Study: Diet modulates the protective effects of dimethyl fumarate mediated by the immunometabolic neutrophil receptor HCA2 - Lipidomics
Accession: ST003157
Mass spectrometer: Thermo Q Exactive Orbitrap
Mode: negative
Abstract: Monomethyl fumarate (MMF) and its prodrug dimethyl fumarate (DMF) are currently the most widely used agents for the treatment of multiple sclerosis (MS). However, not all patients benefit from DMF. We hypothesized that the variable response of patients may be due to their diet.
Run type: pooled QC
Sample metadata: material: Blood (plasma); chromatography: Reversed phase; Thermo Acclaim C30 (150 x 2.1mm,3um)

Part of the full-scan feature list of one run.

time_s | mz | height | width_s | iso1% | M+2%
132 | 309.174 | 5.7e5 | 11 | 17 | -
132 | 526.294 | 2.4e5 | 13 | 31 | -
132 | 501.300 | 3.4e4 | 6 | - | -
135 | 379.156 | 8.2e4 | 12 | - | -
135 | 643.289 | 6.3e4 | 10 | - | -
136 | 630.302 | 8.7e4 | 12 | - | -
136 | 536.299 | 7.9e4 | 10 | - | -
136 | 761.506 | 6.6e4 | 13 | - | -
138 | 580.286 | 2.7e5 | 12 | 25 | -
138 | 648.275 | 1.2e5 | 11 | - | -
138 | 811.297 | 1.1e5 | 7 | - | -
138 | 687.276 | 5.8e4 | 9 | - | -
138 | 295.227 | 4.8e4 | 12 | - | -
138 | 532.267 | 4.7e4 | 7 | - | -
140 | 986.271 | 5.2e4 | 9 | - | -
140 | 550.315 | 4.7e4 | 12 | - | -
140 | 474.262 | 3.5e4 | 11 | - | -
141 | 455.316 | 1.7e5 | 14 | - | -
141 | 421.226 | 6.8e4 | 7 | - | -
141 | 277.217 | 6.1e4 | 11 | - | -
143 | 595.288 | 5.4e5 | 12 | - | -
143 | 502.274 | 5.0e4 | 12 | - | -
145 | 911.328 | 1.8e5 | 9 | - | -
145 | 748.304 | 1.7e5 | 12 | - | -
145 | 339.199 | 1.5e5 | 17 | - | -
147 | 680.318 | 5.3e5 | 8 | - | -
147 | 327.232 | 5.0e5 | 11 | 24 | -
147 | 1105.647 | 3.8e5 | 8 | 57 | -
147 | 397.226 | 3.5e5 | 8 | - | -
147 | 606.302 | 3.0e5 | 10 | - | -
147 | 1179.662 | 2.2e5 | 8 | - | -
147 | 724.306 | 1.9e5 | 8 | - | -
150 | 1081.646 | 6.2e5 | 8 | 80 | -
150 | 1057.647 | 6.1e5 | 11 | - | -
150 | 556.325 | 5.7e5 | 10 | - | -
153 | 1243.635 | 5.0e5 | 19 | - | -
155 | 812.510 | 4.6e5 | 13 | - | -
160 | 1382.659 | 5.5e5 | 19 | - | -
160 | 863.327 | 4.5e5 | 22 | - | -
162 | 1738.967 | 5.6e5 | 11 | - | -
162 | 995.610 | 4.7e5 | 9 | - | -
167 | 700.305 | 5.4e5 | 9 | - | -
167 | 571.287 | 2.5e5 | 8 | - | -
171 | 621.303 | 4.1e5 | 18 | - | -
171 | 492.309 | 2.6e5 | 12 | - | -
173 | 1059.662 | 4.6e5 | 9 | 57 | -
173 | 1177.663 | 2.9e5 | 18 | 81 | -
173 | 1127.648 | 2.4e5 | 9 | 72 | -
173 | 1195.636 | 1.4e5 | 9 | - | -
173 | 329.248 | 1.4e5 | 16 | - | -
173 | 361.163 | 1.3e5 | 16 | - | -
176 | 305.248 | 5.4e5 | 12 | 24 | -
176 | 658.333 | 5.0e5 | 12 | 30 | -
176 | 1153.665 | 4.4e5 | 10 | - | -
176 | 597.304 | 3.9e5 | 10 | 32 | -
176 | 839.326 | 3.5e5 | 19 | - | -
176 | 337.205 | 3.4e5 | 10 | - | -
176 | 401.085 | 3.2e5 | 10 | - | -
176 | 682.333 | 2.4e5 | 12 | - | -
176 | 1111.685 | 2.1e5 | 12 | - | -
176 | 1245.652 | 1.9e5 | 9 | - | -
176 | 726.320 | 1.4e5 | 12 | - | -
176 | 311.168 | 1.0e5 | 16 | - | -
178 | 744.292 | 2.6e5 | 10 | - | -
178 | 1465.963 | 8.0e4 | 14 | - | -
181 | 676.304 | 6.0e5 | 24 | 25 | -
181 | 584.298 | 5.6e5 | 11 | - | -
184 | 1239.622 | 4.3e5 | 19 | - | -
186 | 1334.656 | 4.5e5 | 12 | - | -
193 | 1136.705 | 4.4e5 | 18 | - | -
196 | 1197.654 | 3.4e5 | 26 | - | -
199 | 556.317 | 4.5e5 | 13 | - | -
199 | 865.342 | 3.7e5 | 13 | - | -
202 | 999.641 | 4.0e5 | 11 | - | -
202 | 1291.654 | 3.4e5 | 8 | - | -
202 | 344.998 | 1.9e5 | 40 | - | -
204 | 2014.218 | 2.0e5 | 13 | - | -
204 | 2103.270 | 1.8e5 | 8 | - | -
204 | 624.304 | 1.5e5 | 8 | - | -
204 | 321.210 | 1.1e5 | 8 | - | -
206 | 1926.169 | 3.5e5 | 11 | 92 | 48
206 | 1971.199 | 2.9e5 | 16 | 60 | -
206 | 2058.244 | 2.2e5 | 10 | 89 | 60
206 | 496.305 | 9.2e4 | 8 | - | -
206 | 676.304 | 8.5e4 | 14 | - | -
209 | 1838.120 | 3.6e5 | 14 | 92 | 50
209 | 1882.144 | 3.1e5 | 16 | 103 | 60
209 | 1794.094 | 3.1e5 | 16 | 102 | 53
209 | 524.335 | 3.0e5 | 13 | - | -
209 | 653.406 | 2.6e5 | 8 | 39 | -
209 | 464.314 | 1.6e5 | 11 | - | -
209 | 660.349 | 1.5e5 | 14 | 31 | -
209 | 307.264 | 1.1e5 | 11 | - | -
209 | 691.398 | 1.0e5 | 11 | - | -
209 | 300.005 | 9.2e4 | 32 | - | -
209 | 796.323 | 6.8e4 | 8 | - | -
212 | 1750.069 | 3.0e5 | 16 | 95 | -
212 | 341.999 | 9.1e4 | 35 | 17 | -
215 | 1706.044 | 2.7e5 | 17 | 105 | 48
215 | 410.270 | 6.0e4 | 11 | - | -
215 | 662.327 | 5.6e4 | 11 | - | -
218 | 436.283 | 2.9e5 | 11 | 23 | -
218 | 1662.019 | 2.7e5 | 17 | 86 | -
218 | 1617.990 | 2.2e5 | 14 | 78 | 36
218 | 622.334 | 2.2e5 | 11 | 27 | -
218 | 1573.965 | 1.6e5 | 17 | 83 | 33
218 | 690.322 | 1.2e5 | 14 | - | -
218 | 413.306 | 8.0e4 | 11 | - | -
218 | 594.339 | 7.9e4 | 14 | - | -
218 | 269.248 | 7.6e4 | 14 | - | -
218 | 758.309 | 7.0e4 | 14 | 31 | -
218 | 1665.028 | 4.3e4 | 14 | - | -
218 | 562.315 | 4.1e4 | 11 | - | -
218 | 826.296 | 3.9e4 | 11 | - | -
218 | 541.167 | 3.8e4 | 22 | - | -
218 | 894.284 | 3.8e4 | 9 | - | -
220 | 682.150 | 3.5e5 | 19 | 40 | -
220 | 1229.331 | 3.3e5 | 16 | 83 | 32
220 | 674.219 | 1.4e5 | 22 | 38 | -
220 | 674.185 | 1.3e5 | 22 | 42 | -
220 | 494.289 | 1.3e5 | 11 | 28 | -
220 | 1529.939 | 1.1e5 | 14 | 72 | 44
220 | 568.177 | 7.6e4 | 18 | 32 | -
220 | 676.162 | 7.5e4 | 27 | 55 | -
220 | 1485.915 | 7.4e4 | 13 | 92 | 34
220 | 636.144 | 6.4e4 | 15 | 45 | -
220 | 740.108 | 5.7e4 | 16 | 58 | -
220 | 886.113 | 5.3e4 | 15 | - | -
220 | 1441.889 | 4.0e4 | 10 | - | -
220 | 600.166 | 3.9e4 | 15 | - | -
220 | 1245.326 | 3.7e4 | 13 | 91 | 86
220 | 526.182 | 3.6e4 | 15 | - | -
220 | 1289.390 | 3.5e4 | 10 | 96 | -
220 | 632.173 | 3.4e4 | 19 | - | -
224 | 552.367 | 5.1e5 | 12 | 29 | -
224 | 580.362 | 2.9e5 | 14 | 27 | -
224 | 750.137 | 2.7e5 | 19 | 40 | 9
224 | 520.341 | 1.7e5 | 14 | 26 | -
224 | 658.173 | 1.1e5 | 19 | 36 | -
224 | 818.125 | 1.0e5 | 15 | 43 | -
224 | 672.122 | 7.4e4 | 18 | 40 | 37
224 | 466.294 | 7.4e4 | 12 | - | -
224 | 624.144 | 6.1e4 | 18 | - | -
224 | 586.166 | 5.6e4 | 28 | 31 | -
224 | 585.159 | 5.3e4 | 22 | - | -
224 | 981.148 | 5.1e4 | 16 | 62 | -
224 | 650.139 | 4.7e4 | 19 | - | -
224 | 959.166 | 4.7e4 | 15 | 55 | -
224 | 540.162 | 4.6e4 | 18 | - | -
224 | 732.132 | 4.5e4 | 15 | - | -
224 | 764.153 | 3.6e4 | 10 | - | -
226 | 557.108 | 3.9e5 | 11 | 27 | 16
226 | 485.069 | 3.7e5 | 8 | 24 | -
226 | 462.299 | 7.9e4 | 11 | - | -
226 | 547.957 | 6.5e4 | 25 | - | -
226 | 524.299 | 6.3e4 | 14 | - | -
226 | 603.115 | 6.1e4 | 8 | - | -
226 | 271.228 | 5.4e4 | 11 | - | -
226 | 520.305 | 4.2e4 | 11 | - | -
226 | 615.944 | 4.0e4 | 24 | - | -
228 | 680.057 | 3.1e5 | 11 | 53 | 35
228 | 670.029 | 2.3e5 | 8 | - | -
228 | 672.026 | 1.7e5 | 8 | - | -
228 | 696.452 | 1.6e5 | 8 | - | -
228 | 489.278 | 1.3e5 | 13 | - | -
228 | 730.041 | 7.5e4 | 8 | - | -
228 | 390.268 | 7.3e4 | 11 | - | -
228 | 467.316 | 5.1e4 | 8 | - | -
230 | 424.285 | 1.5e5 | 8 | - | -
230 | 558.356 | 1.2e5 | 8 | - | -
230 | 618.378 | 1.2e5 | 11 | 44 | -
230 | 1273.498 | 7.8e4 | 8 | - | -
230 | 1265.980 | 5.6e4 | 8 | - | -
230 | 497.168 | 4.5e4 | 14 | - | -
230 | 902.282 | 4.2e4 | 8 | - | -
231 | 976.287 | 1.9e5 | 10 | - | -
231 | 694.430 | 1.5e5 | 10 | 31 | -
231 | 762.296 | 1.3e5 | 8 | - | -
231 | 1205.513 | 1.3e5 | 8 | 69 | -
231 | 957.328 | 1.3e5 | 8 | - | -
231 | 535.400 | 1.2e5 | 10 | 31 | -
231 | 1025.316 | 1.2e5 | 8 | - | -
231 | 830.283 | 1.0e5 | 8 | - | -
231 | 1093.303 | 9.0e4 | 8 | - | -
231 | 766.307 | 6.4e4 | 8 | - | -
231 | 628.318 | 6.3e4 | 8 | - | -
231 | 634.408 | 5.5e4 | 10 | - | -
231 | 393.301 | 5.3e4 | 6 | - | -
231 | 297.243 | 3.9e4 | 11 | - | -
231 | 429.150 | 3.7e4 | 11 | - | -
231 | 380.257 | 3.5e4 | 25 | - | -
234 | 1044.274 | 1.2e5 | 8 | - | -
234 | 644.394 | 7.7e4 | 8 | - | -
234 | 1421.632 | 7.3e4 | 8 | - | -
236 | 1431.662 | 3.6e5 | 20 | - | -
238 | 705.340 | 4.6e5 | 24 | - | -
238 | 1217.670 | 3.2e5 | 18 | 70 | 60
238 | 1176.699 | 3.1e5 | 13 | - | -
238 | 626.321 | 2.9e5 | 22 | - | -
238 | 867.359 | 2.6e5 | 19 | 44 | -
238 | 935.347 | 2.6e5 | 15 | - | -
238 | 361.163 | 2.5e5 | 24 | - | -
238 | 1285.657 | 2.4e5 | 19 | 46 | 50
238 | 650.365 | 2.2e5 | 15 | - | -
238 | 1955.021 | 1.6e5 | 15 | 141 | -
238 | 1889.039 | 1.5e5 | 15 | - | -
238 | 1809.017 | 1.1e5 | 15 | 143 | -
240 | 2342.405 | 5.2e5 | 11 | 116 | 91
240 | 1673.046 | 4.0e5 | 11 | 77 | -
240 | 612.388 | 3.9e5 | 11 | - | -
240 | 2866.746 | 3.9e5 | 8 | - | -
240 | 509.289 | 3.5e5 | 11 | - | -
240 | 1605.060 | 3.5e5 | 8 | - | -
240 | 1106.745 | 2.9e5 | 11 | - | -
240 | 585.351 | 2.2e5 | 18 | - | -
240 | 2410.385 | 2.2e5 | 13 | 131 | -
240 | 1221.682 | 2.0e5 | 8 | - | -
240 | 1243.671 | 1.8e5 | 18 | 115 | -
240 | 1173.729 | 1.8e5 | 13 | - | -
240 | 1700.062 | 1.6e5 | 13 | - | -
240 | 1836.033 | 1.5e5 | 18 | - | -
240 | 1289.666 | 1.5e5 | 15 | - | -
240 | 1135.751 | 1.5e5 | 15 | - | -
243 | 1117.740 | 5.7e5 | 9 | 66 | -
243 | 1061.678 | 5.3e5 | 15 | - | -
243 | 303.232 | 4.9e5 | 7 | - | -
243 | 1149.683 | 4.8e5 | 15 | 49 | 37
243 | 1741.034 | 3.4e5 | 15 | 56 | 39
243 | 1241.711 | 2.6e5 | 13 | - | -
243 | 1390.719 | 2.5e5 | 15 | 96 | -
243 | 293.175 | 2.3e5 | 25 | - | -
243 | 1137.525 | 2.1e5 | 19 | 70 | -
243 | 1063.688 | 2.0e5 | 13 | - | -
243 | 1175.683 | 2.0e5 | 15 | - | -
243 | 1768.052 | 1.9e5 | 11 | - | -
243 | 1003.333 | 1.6e5 | 24 | - | -
243 | 309.279 | 1.5e5 | 15 | - | -
243 | 718.354 | 1.5e5 | 18 | - | -
243 | 1309.703 | 1.4e5 | 15 | 108 | -
243 | 816.540 | 1.1e5 | 15 | - | -
243 | 1271.724 | 1.1e5 | 18 | - | -
243 | 339.200 | 1.1e5 | 55 | - | -
243 | 568.004 | 1.1e5 | 15 | - | -
243 | 714.291 | 1.0e5 | 19 | - | -
245 | 1071.659 | 4.8e5 | 9 | 60 | -
245 | 1887.036 | 4.3e5 | 15 | 86 | -
245 | 1527.034 | 3.6e5 | 13 | - | -
245 | 1185.726 | 2.7e5 | 13 | - | -
245 | 564.331 | 2.3e5 | 14 | - | -
245 | 694.308 | 2.2e5 | 22 | - | -
245 | 773.328 | 2.2e5 | 25 | - | -
245 | 1458.706 | 1.9e5 | 15 | 108 | -
245 | 1108.716 | 1.8e5 | 15 | - | -
245 | 706.343 | 1.7e5 | 20 | - | -
245 | 1312.672 | 1.4e5 | 20 | - | -
245 | 1377.689 | 1.2e5 | 16 | - | -
245 | 1731.003 | 1.2e5 | 13 | - | -
245 | 1664.018 | 1.2e5 | 13 | - | -
245 | 1203.739 | 1.2e5 | 15 | - | -
247 | 1363.674 | 5.8e5 | 22 | 72 | -
247 | 548.296 | 3.4e5 | 15 | - | -
247 | 1353.646 | 1.3e5 | 6 | - | -
247 | 889.341 | 1.2e5 | 6 | - | -
247 | 1499.652 | 1.2e5 | 7 | - | -
249 | 840.313 | 3.8e5 | 12 | - | -
249 | 537.416 | 1.5e5 | 7 | - | -
249 | 347.220 | 1.1e5 | 6 | - | -
249 | 616.285 | 1.0e5 | 9 | - | -
249 | 300.005 | 9.7e4 | 15 | - | -
249 | 684.272 | 9.3e4 | 6 | - | -
249 | 638.404 | 8.8e4 | 8 | - | -
249 | 830.285 | 8.3e4 | 8 | - | -
249 | 379.158 | 6.0e4 | 6 | - | -
249 | 721.328 | 4.5e4 | 6 | - | -
250 | 908.300 | 2.8e5 | 29 | 35 | -
250 | 279.233 | 1.0e5 | 8 | - | -
250 | 898.272 | 8.2e4 | 8 | - | -
250 | 977.292 | 6.6e4 | 10 | - | -
250 | 752.261 | 4.9e4 | 6 | - | -
250 | 364.211 | 4.7e4 | 6 | - | -
250 | 789.316 | 4.6e4 | 6 | - | -
250 | 409.312 | 4.2e4 | 9 | - | -
250 | 1034.247 | 4.1e4 | 9 | - | -
250 | 820.250 | 3.8e4 | 6 | - | -
250 | 925.288 | 3.4e4 | 7 | - | -
252 | 825.109 | 2.1e5 | 9 | 59 | 29
252 | 1044.276 | 1.1e5 | 11 | - | -
252 | 1112.264 | 7.7e4 | 7 | - | -
252 | 1058.293 | 4.3e4 | 9 | - | -
252 | 842.100 | 4.2e4 | 9 | 35 | -
253 | 441.204 | 8.2e4 | 7 | 19 | -
253 | 815.080 | 5.3e4 | 9 | 42 | 52
253 | 620.394 | 4.6e4 | 9 | 31 | -
253 | 797.114 | 4.5e4 | 6 | - | -
253 | 1180.252 | 4.1e4 | 10 | - | -
255 | 754.078 | 1.0e5 | 6 | 66 | 43
255 | 655.162 | 8.8e4 | 7 | 55 | 40
255 | 744.050 | 7.7e4 | 7 | 59 | 72
255 | 395.245 | 4.3e4 | 7 | - | -
256 | 396.219 | 1.8e5 | 9 | 28 | -
256 | 645.133 | 4.7e4 | 7 | 64 | 70
258 | 583.258 | 5.7e5 | 9 | 38 | 8
258 | 605.241 | 2.0e5 | 9 | 41 | 7
258 | 627.223 | 1.1e5 | 7 | 41 | -
258 | 649.205 | 8.6e4 | 7 | 33 | -
258 | 875.535 | 5.6e4 | 8 | 58 | -
258 | 673.229 | 5.1e4 | 7 | 30 | -
259 | 589.450 | 7.9e4 | 12 | 39 | -
259 | 859.540 | 6.6e4 | 8 | 68 | 22
259 | 873.520 | 4.7e4 | 10 | 57 | -
259 | 445.333 | 4.3e4 | 20 | 36 | -
259 | 329.250 | 3.9e4 | 10 | - | -
259 | 492.348 | 3.8e4 | 10 | - | -
261 | 522.323 | 1.2e5 | 9 | 33 | -
262 | 724.486 | 1.0e5 | 7 | 41 | 12
263 | 481.301 | 2.1e5 | 9 | 34 | -
263 | 786.344 | 7.7e4 | 10 | - | -
263 | 297.281 | 6.8e4 | 11 | 19 | -
263 | 854.332 | 5.5e4 | 11 | 36 | -
263 | 990.307 | 5.0e4 | 11 | - | -
263 | 651.372 | 4.2e4 | 10 | 27 | -
263 | 719.360 | 3.4e4 | 10 | - | -
265 | 494.364 | 2.7e5 | 11 | 28 | 5
265 | 464.316 | 2.5e5 | 9 | 29 | -
265 | 554.385 | 2.3e5 | 10 | 30 | 6
265 | 463.291 | 1.9e5 | 9 | 27 | -
265 | 467.376 | 9.1e4 | 10 | 31 | -
265 | 981.134 | 8.4e4 | 9 | 62 | 42
265 | 998.124 | 6.0e4 | 9 | 56 | 36
265 | 971.105 | 5.3e4 | 9 | 57 | 77
265 | 489.358 | 4.3e4 | 11 | 25 | -
265 | 485.071 | 3.9e4 | 9 | - | -
267 | 524.338 | 5.2e4 | 9 | 23 | -
268 | 974.569 | 5.7e4 | 7 | 61 | 18
269 | 466.333 | 1.2e5 | 8 | 29 | -
269 | 722.466 | 6.1e4 | 12 | 40 | -
271 | 776.519 | 6.3e4 | 9 | 52 | 17
271 | 1283.648 | 5.0e4 | 9 | 54 | 27
271 | 727.447 | 4.0e4 | 8 | 47 | -
272 | 447.350 | 5.1e4 | 38 | 32 | -
274 | 501.316 | 4.8e5 | 13 | 32 | 7
274 | 648.473 | 1.5e5 | 9 | 36 | 10
274 | 694.479 | 6.1e4 | 10 | - | -
274 | 684.450 | 4.3e4 | 10 | 33 | 33
275 | 452.280 | 3.7e4 | 10 | 28 | -
275 | 569.304 | 3.6e4 | 12 | 33 | -
277 | 423.329 | 1.3e5 | 7 | 28 | -
277 | 591.466 | 1.0e5 | 14 | 45 | -
277 | 613.448 | 3.4e4 | 10 | 35 | -
278 | 1332.733 | 6.8e4 | 7 | 63 | 22
280 | 477.306 | 4.9e5 | 10 | 31 | 4
280 | 485.339 | 5.8e4 | 8 | 30 | -
280 | 703.508 | 5.3e4 | 10 | 41 | -
280 | 545.294 | 4.4e4 | 10 | 38 | -
280 | 725.490 | 3.5e4 | 8 | - | -
281 | 967.575 | 3.3e5 | 8 | 62 | 45
281 | 994.594 | 1.6e5 | 8 | 67 | 21
281 | 463.290 | 1.5e5 | 9 | 29 | -
281 | 929.583 | 1.3e5 | 9 | 56 | -
281 | 1165.689 | 7.1e4 | 8 | 84 | -
281 | 1045.591 | 7.0e4 | 7 | - | -
281 | 977.604 | 6.7e4 | 8 | 65 | -
281 | 340.212 | 6.7e4 | 10 | - | -
281 | 1093.502 | 5.9e4 | 5 | 51 | 93
281 | 709.435 | 5.3e4 | 11 | 39 | -
281 | 1225.782 | 4.6e4 | 7 | 80 | -
281 | 459.197 | 3.8e4 | 8 | - | -
281 | 1059.543 | 3.6e4 | 7 | 59 | 84
281 | 696.464 | 3.5e4 | 9 | - | -
282 | 520.912 | 2.1e5 | 16 | 8 | -
282 | 588.900 | 1.9e5 | 21 | 12 | -
282 | 656.888 | 1.2e5 | 25 | 11 | -
282 | 449.365 | 1.1e5 | 16 | 32 | -
282 | 323.221 | 1.1e5 | 8 | 14 | -
282 | 602.916 | 8.9e4 | 21 | - | -
282 | 615.947 | 8.6e4 | 45 | 18 | -
282 | 534.928 | 7.6e4 | 20 | 12 | -
282 | 683.935 | 7.4e4 | 18 | 16 | -
282 | 1027.665 | 6.9e4 | 9 | 66 | 18
282 | 578.871 | 6.8e4 | 27 | - | -
282 | 533.457 | 6.7e4 | 7 | 39 | -
282 | 452.924 | 6.3e4 | 24 | - | -
282 | 471.347 | 6.3e4 | 16 | 37 | -
282 | 378.155 | 6.2e4 | 14 | - | -
282 | 510.883 | 6.1e4 | 17 | - | -
282 | 413.365 | 6.0e4 | 8 | - | -
282 | 751.923 | 5.9e4 | 18 | 17 | -
282 | 665.358 | 5.6e4 | 22 | 50 | -
282 | 670.904 | 4.9e4 | 18 | - | -
282 | 737.420 | 4.9e4 | 7 | - | -
282 | 724.876 | 4.8e4 | 35 | - | -
282 | 255.234 | 4.7e4 | 8 | - | -
282 | 646.859 | 4.6e4 | 29 | - | -
282 | 819.911 | 4.2e4 | 16 | - | -
282 | 941.384 | 4.1e4 | 7 | - | -
282 | 799.136 | 3.9e4 | 7 | - | -
282 | 514.895 | 3.7e4 | 12 | - | -
282 | 731.148 | 3.5e4 | 7 | - | -
282 | 1009.373 | 3.4e4 | 7 | - | -
285 | 293.177 | 1.4e5 | 13 | 15 | -
